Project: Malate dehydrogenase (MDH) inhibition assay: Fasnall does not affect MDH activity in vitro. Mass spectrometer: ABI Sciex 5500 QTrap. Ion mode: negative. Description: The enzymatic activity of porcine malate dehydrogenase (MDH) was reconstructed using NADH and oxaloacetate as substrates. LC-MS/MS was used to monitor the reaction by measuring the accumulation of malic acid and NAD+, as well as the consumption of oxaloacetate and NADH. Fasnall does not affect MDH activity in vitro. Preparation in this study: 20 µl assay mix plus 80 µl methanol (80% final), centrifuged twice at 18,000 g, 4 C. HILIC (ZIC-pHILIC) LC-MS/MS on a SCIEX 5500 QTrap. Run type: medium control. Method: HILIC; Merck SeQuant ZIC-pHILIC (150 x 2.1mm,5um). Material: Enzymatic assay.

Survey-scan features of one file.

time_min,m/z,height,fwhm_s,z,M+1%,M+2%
1.41,93.035,3.9e4,8,-,-,-
1.41,195.045,1.5e4,8,-,-,-
1.76,93.035,3.6e6,5,-,-,-
1.76,195.045,2.2e6,5,-,-,-
2.08,78.960,1.3e2,3,-,-,-
2.36,87.009,4.3e2,13,-,-,-
2.65,88.052,4.9e5,7,-,-,-
2.69,73.030,6.7e4,8,-,-,-
2.88,87.009,3.4e2,5,-,-,-
3.11,87.009,2.6e2,6,-,-,-
3.49,59.014,5.0e5,120,-,-,-
3.83,147.045,1.7e6,14,-,-,-
3.96,87.009,4.3e2,4,-,-,-
4.01,44.998,7.6e5,119,-,-,-
4.18,87.009,6.9e2,5,-,-,-
4.76,408.011,2.0e2,10,-,-,-
4.93,78.960,8.7e1,13,-,-,-
5.05,408.011,2.0e2,5,-,-,-
5.42,78.960,1.2e2,5,-,-,-
5.47,78.960,3.0e2,4,-,-,-
5.47,408.011,1.3e2,8,-,-,-
5.58,120.012,6.8e4,8,-,-,-
5.58,79.957,2.6e3,6,-,-,-
5.67,78.960,2.8e2,5,-,-,-
5.73,78.960,1.2e2,7,-,-,-
5.89,272.900,7.0e2,5,-,-,-
6.08,79.957,3.7e4,4,-,-,-
6.15,272.900,2.6e2,11,-,-,-
6.23,79.957,1.5e4,3,-,-,-
6.32,88.040,5.8e4,3,-,-,-
6.33,120.012,1.3e5,4,-,-,-
6.39,102.056,2.2e6,7,-,-,-
6.39,128.035,4.5e5,8,-,-,-
6.39,88.040,1.3e5,4,-,-,-
6.41,87.009,3.2e3,39,-,-,-
6.44,79.957,2.4e4,6,-,-,-
6.60,115.004,2.7e5,4,-,-,-
6.62,88.040,1.2e6,8,-,-,-
6.65,88.040,1.2e6,4,-,-,-
6.65,408.011,1.3e2,11,-,-,-
6.67,71.014,2.5e4,4,-,-,-
6.74,120.012,1.9e4,6,-,-,-
6.75,79.957,1.7e4,4,-,-,-
6.84,99.009,4.2e3,32,-,-,-
6.93,73.033,1.9e4,15,-,-,-
7.03,115.004,1.3e4,4,-,-,-
7.03,102.056,5.8e3,8,-,-,-
7.07,79.957,5.2e3,5,-,-,-
7.14,115.004,2.1e4,4,-,-,-
7.15,79.957,3.0e3,6,-,-,-
7.21,74.007,3.3e5,10,-,-,-
7.21,115.004,2.5e4,12,-,-,-
7.22,120.012,1.3e6,10,-,-,-
7.24,115.004,2.2e4,3,-,-,-
7.27,408.011,8.7e1,19,-,-,-
7.30,115.004,2.2e4,5,-,-,-
7.36,115.004,2.0e4,4,-,-,-
7.54,408.011,2.5e2,15,-,-,-
7.59,115.004,2.8e4,30,-,-,-
7.67,71.014,1.0e4,53,-,-,-
8.30,408.011,1.7e2,11,-,-,-
8.59,111.009,1.1e4,10,-,-,-
8.93,408.011,8.7e1,15,-,-,-
9.21,408.011,8.7e1,7,-,-,-
10.68,173.009,1.9e3,73,-,-,-
11.24,111.009,9.9e3,92,-,-,-
13.01,131.083,3.1e6,18,-,-,-
13.01,156.078,2.0e5,17,-,-,-
15.81,156.078,3.2e2,3,-,-,-
